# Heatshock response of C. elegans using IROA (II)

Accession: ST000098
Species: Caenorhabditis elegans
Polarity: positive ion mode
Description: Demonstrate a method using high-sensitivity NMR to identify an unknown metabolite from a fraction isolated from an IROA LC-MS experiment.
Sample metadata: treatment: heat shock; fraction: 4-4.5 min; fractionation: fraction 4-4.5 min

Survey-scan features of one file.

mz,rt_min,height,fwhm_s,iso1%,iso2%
339.2893,11.59,2.2e6,9,-,-
491.3453,11.59,2.2e6,8,-,-
504.2958,11.59,2.0e6,9,34,15
523.3605,11.59,2.0e6,10,-,-
492.3486,11.59,1.7e6,9,-,-
522.3571,11.59,1.6e6,10,-,-
495.3587,11.59,1.5e6,9,-,-
981.6840,11.59,1.4e6,4,77,54
960.6133,11.59,1.1e6,4,-,-
521.3540,11.59,1.0e6,10,-,-
358.3528,11.59,8.5e5,6,-,-
978.6737,11.59,5.7e5,4,-,-
503.2936,11.60,3.8e6,10,-,-
524.3637,11.60,1.9e6,10,-,-
980.6803,11.60,1.1e6,4,-,-
961.6170,11.60,1.1e6,4,79,46
341.2960,11.60,9.0e5,8,-,-
959.6098,11.60,5.4e5,4,-,-
342.2992,11.60,4.9e5,7,-,-
352.2876,11.62,4.9e5,10,-,-
211.1094,11.62,5.0e5,3,-,-
327.0781,11.63,9.8e5,3,19,-
380.3371,11.66,3.6e6,5,22,3
460.2938,11.66,3.4e6,4,24,5
465.2493,11.66,1.0e6,4,26,-
516.3983,11.66,5.5e5,5,-,-
88.0757,11.67,3.4e6,10,-,-
487.2313,11.67,1.0e6,3,23,-
495.3278,11.67,8.2e5,5,-,-
494.3245,11.67,7.6e5,6,-,-
496.3307,11.67,4.8e5,4,37,-
296.2584,11.68,8.7e5,7,22,-
267.1719,11.69,4.7e6,4,13,-
533.3661,11.72,5.5e5,6,29,-
221.1536,11.73,5.1e5,4,19,-
504.3199,11.74,1.8e6,4,21,-
489.3392,11.74,1.6e6,8,-,-
531.2574,11.74,7.4e5,4,24,-
429.3189,11.74,7.4e5,4,25,-
255.2430,11.77,2.3e6,3,19,-
297.2423,11.77,1.0e6,4,19,-
446.3169,11.77,7.3e5,6,15,-
487.3723,11.78,8.3e5,4,-,-
308.2794,11.79,3.9e6,5,16,-
379.3052,11.79,3.3e6,5,25,4
445.3135,11.79,2.6e6,6,-,-
469.3120,11.79,2.4e6,4,50,18
291.2529,11.79,2.4e6,4,17,-
468.3086,11.79,2.2e6,4,-,-
488.3755,11.79,9.0e5,4,-,-
488.3355,11.79,7.5e5,9,-,-
489.3785,11.79,6.6e5,4,47,-
423.3312,11.79,6.6e5,5,-,-
486.3687,11.79,6.3e5,4,-,-
313.2350,11.79,5.8e5,4,-,-
468.3896,11.79,1.9e6,5,-,-
357.2609,11.81,4.5e6,5,20,3
484.3224,11.81,1.3e6,9,-,-
523.3602,11.81,1.1e6,10,-,-
548.3463,11.81,1.1e6,4,31,-
522.3567,11.81,8.6e5,7,-,-
491.3455,11.81,5.8e5,9,-,-
469.3929,11.81,4.8e5,4,-,-
380.3370,11.81,1.5e6,5,21,-
88.0757,11.85,3.4e6,16,-,-
512.4158,11.85,9.9e5,4,29,-
592.3726,11.85,6.2e5,4,28,-
584.2703,11.90,1.4e6,4,28,7
235.1693,11.92,1.8e6,3,15,-
266.2479,11.93,6.1e5,4,18,-
311.1641,11.94,1.1e6,3,23,-
249.1849,11.94,8.8e5,3,19,-
507.3277,11.99,2.1e6,5,-,-
506.3245,11.99,1.6e6,5,-,-
508.3309,11.99,1.1e6,5,41,14
529.4002,11.99,1.1e6,5,-,-
530.4044,11.99,1.0e6,5,50,-
528.3962,11.99,9.9e5,4,-,-
527.3948,11.99,9.1e5,5,-,-
526.3917,11.99,6.4e5,5,-,-
452.3218,11.99,4.6e6,3,25,5
457.2772,12.00,6.4e5,3,26,-
308.2795,12.01,1.7e6,4,16,-
291.2529,12.01,9.7e5,4,20,-
355.2244,12.02,5.4e5,3,-,-
127.1118,12.04,5.4e5,4,-,-
351.3372,12.05,1.1e6,7,25,-
294.2065,12.08,1.5e6,3,20,-
295.2269,12.11,7.1e5,6,26,-
334.2509,12.12,6.3e5,3,21,26
630.4790,12.13,6.1e5,23,-,-
306.2429,12.14,6.8e5,3,20,-
365.1362,12.18,1.0e6,4,24,-
343.1542,12.19,1.6e6,4,22,-
416.2910,12.19,9.2e5,3,25,-
542.4265,12.21,1.6e6,22,31,-
494.3243,12.22,1.4e6,5,-,-
586.4527,12.22,9.4e5,23,-,-
496.3310,12.22,8.5e5,5,36,12
516.3983,12.22,7.0e5,6,-,-
